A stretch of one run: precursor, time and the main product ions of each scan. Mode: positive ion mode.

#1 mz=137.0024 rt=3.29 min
BEGIN PEAKS
(77.9864, 248)
(79.0202, 49)
(86.0034, 193)
(86.9926, 506)
(87.9281, 60)
(95.0093, 1000)
(95.9988, 571)
(97.0027, 82)
(104.0138, 281)
(116.0059, 74)
END PEAKS

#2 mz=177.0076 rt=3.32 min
BEGIN PEAKS
(86.0035, 241)
(86.9950, 132)
(95.0092, 1000)
(96.0067, 292)
(104.0142, 493)
(105.0113, 85)
(116.0052, 127)
(117.0045, 99)
(125.0097, 87)
(126.0106, 96)
END PEAKS

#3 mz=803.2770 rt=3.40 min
BEGIN PEAKS
(79.0208, 1000)
(143.0836, 281)
(171.0849, 260)
(183.1188, 427)
(187.1125, 246)
(189.0912, 350)
(201.1334, 273)
(229.1243, 566)
(247.1341, 540)
(289.1489, 349)
END PEAKS

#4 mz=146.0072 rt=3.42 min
BEGIN PEAKS
(70.9578, 154)
(90.9464, 191)
(95.0107, 1000)
(95.9993, 332)
(112.9615, 166)
(116.0065, 164)
(116.9088, 191)
(116.9839, 187)
(117.9183, 154)
(134.9270, 261)
END PEAKS

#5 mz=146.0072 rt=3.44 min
BEGIN PEAKS
(71.9291, 155)
(86.9928, 514)
(90.9470, 165)
(95.0088, 1000)
(95.9990, 644)
(104.0145, 240)
(106.9312, 159)
(116.9787, 278)
(134.9200, 256)
(136.9140, 240)
END PEAKS

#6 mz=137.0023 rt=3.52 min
BEGIN PEAKS
(77.9849, 221)
(86.0013, 152)
(86.9934, 1000)
(95.0092, 816)
(95.9994, 814)
(96.9989, 121)
(100.9914, 102)
(102.9561, 83)
(104.0135, 203)
(116.0055, 246)
END PEAKS

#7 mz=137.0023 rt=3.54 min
BEGIN PEAKS
(77.9883, 177)
(86.0019, 260)
(86.9933, 959)
(87.9979, 139)
(95.0091, 1000)
(95.9998, 431)
(104.0131, 300)
(116.0052, 280)
(120.9494, 85)
(120.9628, 100)
END PEAKS

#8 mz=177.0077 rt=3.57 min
BEGIN PEAKS
(86.0035, 254)
(86.9991, 136)
(95.0089, 1000)
(96.0070, 347)
(104.0154, 513)
(105.0141, 128)
(116.0058, 187)
(117.0037, 153)
(125.0120, 145)
(126.0072, 116)
END PEAKS

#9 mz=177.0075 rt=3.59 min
BEGIN PEAKS
(86.0032, 326)
(86.9933, 125)
(95.0089, 1000)
(96.0062, 192)
(104.0147, 513)
(105.0138, 106)
(108.9964, 118)
(116.0047, 196)
(125.0115, 109)
(126.0087, 91)
END PEAKS

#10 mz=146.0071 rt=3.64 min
BEGIN PEAKS
(86.0005, 1000)
(86.0724, 233)
(86.9924, 837)
(90.9482, 192)
(95.0103, 676)
(95.9990, 262)
(104.0144, 356)
(116.9105, 160)
(118.9605, 164)
(134.9171, 266)
END PEAKS

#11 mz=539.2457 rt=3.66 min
BEGIN PEAKS
(152.9915, 367)
(159.1182, 365)
(175.0287, 313)
(193.0412, 488)
(331.1749, 315)
(385.1124, 325)
(452.2290, 356)
(461.2340, 1000)
(461.7357, 709)
(462.2406, 390)
END PEAKS

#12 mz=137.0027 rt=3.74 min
BEGIN PEAKS
(77.9885, 154)
(86.0029, 236)
(86.9933, 520)
(87.9944, 60)
(95.0093, 1000)
(95.9982, 317)
(96.9968, 74)
(104.0137, 580)
(118.9978, 52)
(125.0069, 76)
END PEAKS

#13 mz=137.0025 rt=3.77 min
BEGIN PEAKS
(77.9867, 112)
(80.0113, 60)
(86.0036, 183)
(86.9927, 836)
(87.9913, 67)
(95.0083, 1000)
(95.9999, 667)
(99.0086, 52)
(104.0137, 340)
(120.9633, 68)
END PEAKS

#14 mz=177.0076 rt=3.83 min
BEGIN PEAKS
(86.0042, 368)
(86.9984, 159)
(95.0094, 1000)
(96.0059, 358)
(97.0041, 107)
(104.0147, 504)
(116.0052, 219)
(117.0033, 181)
(125.0110, 153)
(147.0063, 146)
END PEAKS

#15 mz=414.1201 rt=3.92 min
BEGIN PEAKS
(98.9767, 657)
(105.0338, 724)
(116.9852, 812)
(134.9958, 502)
(176.9896, 462)
(195.0015, 1000)
(213.0112, 455)
(215.0226, 668)
(229.1210, 693)
(257.0193, 486)
END PEAKS

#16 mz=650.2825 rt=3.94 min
BEGIN PEAKS
(105.0335, 1000)
(159.0809, 140)
(183.1180, 142)
(201.1281, 170)
(211.1115, 188)
(217.1223, 126)
(229.1225, 505)
(247.1322, 143)
(289.1438, 136)
(307.1533, 146)
END PEAKS

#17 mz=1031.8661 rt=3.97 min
BEGIN PEAKS
(95.0128, 311)
(159.0816, 435)
(171.0807, 417)
(201.1286, 387)
(229.1234, 797)
(247.1346, 287)
(694.2454, 826)
(694.7468, 655)
(825.2337, 1000)
(826.2355, 404)
END PEAKS

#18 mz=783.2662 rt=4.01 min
BEGIN PEAKS
(79.0215, 117)
(95.0135, 236)
(105.0337, 1000)
(106.0371, 123)
(159.0842, 86)
(183.1172, 104)
(201.1294, 70)
(211.1140, 80)
(229.1247, 229)
(230.1266, 76)
END PEAKS

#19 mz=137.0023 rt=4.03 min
BEGIN PEAKS
(76.9969, 151)
(77.9875, 208)
(86.0006, 266)
(86.9924, 915)
(87.9943, 250)
(95.0094, 1000)
(95.9976, 697)
(99.0048, 147)
(104.0142, 636)
(116.0039, 124)
END PEAKS

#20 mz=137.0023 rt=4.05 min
BEGIN PEAKS
(77.9891, 141)
(86.0025, 349)
(86.9942, 530)
(95.0093, 1000)
(95.9978, 241)
(97.0096, 77)
(104.0146, 411)
(105.0095, 118)
(108.0100, 82)
(116.0067, 155)
END PEAKS

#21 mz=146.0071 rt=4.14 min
BEGIN PEAKS
(86.0004, 258)
(86.9948, 278)
(90.0250, 217)
(95.0082, 1000)
(96.0000, 540)
(104.0141, 457)
(114.9161, 286)
(116.0027, 270)
(117.0047, 345)
(120.9254, 250)
END PEAKS

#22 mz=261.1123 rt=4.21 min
BEGIN PEAKS
(91.0549, 573)
(93.0719, 90)
(95.0488, 1000)
(105.0358, 142)
(119.0597, 131)
(138.9347, 69)
(149.0616, 786)
(153.0786, 110)
(156.9679, 70)
(176.0058, 89)
END PEAKS

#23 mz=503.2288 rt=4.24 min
BEGIN PEAKS
(95.0491, 247)
(97.0648, 174)
(106.0421, 40)
(113.0611, 368)
(119.0685, 42)
(135.0839, 37)
(149.0608, 1000)
(150.0655, 72)
(167.0691, 40)
(277.1082, 108)
END PEAKS

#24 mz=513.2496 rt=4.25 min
BEGIN PEAKS
(131.0849, 262)
(133.0974, 195)
(143.0849, 275)
(145.1001, 355)
(155.0860, 261)
(159.1181, 1000)
(199.1515, 203)
(213.1297, 189)
(467.2420, 359)
(513.2496, 497)
END PEAKS

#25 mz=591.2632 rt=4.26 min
BEGIN PEAKS
(79.0204, 581)
(133.1035, 84)
(143.0852, 90)
(157.1008, 76)
(159.1159, 315)
(449.2391, 92)
(467.2433, 203)
(468.2508, 100)
(513.2503, 1000)
(514.2548, 412)
END PEAKS

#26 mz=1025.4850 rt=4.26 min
BEGIN PEAKS
(147.1161, 117)
(149.0599, 201)
(159.1177, 251)
(185.1281, 123)
(233.0889, 127)
(275.1273, 103)
(403.2337, 134)
(467.2408, 222)
(513.2513, 1000)
(514.2540, 128)
END PEAKS

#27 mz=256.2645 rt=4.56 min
BEGIN PEAKS
(79.0206, 100)
(102.0903, 77)
(104.9825, 33)
(108.0458, 42)
(121.0929, 35)
(133.9595, 128)
(158.9560, 39)
(178.9412, 45)
(215.8921, 49)
(256.2638, 1000)
END PEAKS

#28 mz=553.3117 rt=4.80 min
BEGIN PEAKS
(223.0647, 85)
(251.0457, 1000)
(307.1103, 498)
(308.1176, 101)
(363.1734, 950)
(364.1791, 92)
(419.2365, 684)
(420.2441, 124)
(475.3025, 427)
(476.3089, 100)
END PEAKS

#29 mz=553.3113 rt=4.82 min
BEGIN PEAKS
(175.0141, 57)
(251.0476, 1000)
(252.0500, 160)
(285.0116, 52)
(307.1086, 782)
(363.1733, 968)
(364.1748, 209)
(419.2367, 474)
(420.2290, 107)
(475.2978, 232)
END PEAKS

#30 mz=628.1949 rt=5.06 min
BEGIN PEAKS
(91.0573, 278)
(223.0648, 396)
(225.0434, 1000)
(285.0104, 477)
(299.0623, 766)
(300.0632, 235)
(355.0716, 795)
(356.0710, 204)
(359.0282, 208)
(371.1021, 483)
END PEAKS

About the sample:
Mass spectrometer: Maxis II HD Bruker q-TOF
Study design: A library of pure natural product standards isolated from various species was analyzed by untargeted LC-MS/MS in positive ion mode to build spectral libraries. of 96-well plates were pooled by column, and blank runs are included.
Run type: standard
Data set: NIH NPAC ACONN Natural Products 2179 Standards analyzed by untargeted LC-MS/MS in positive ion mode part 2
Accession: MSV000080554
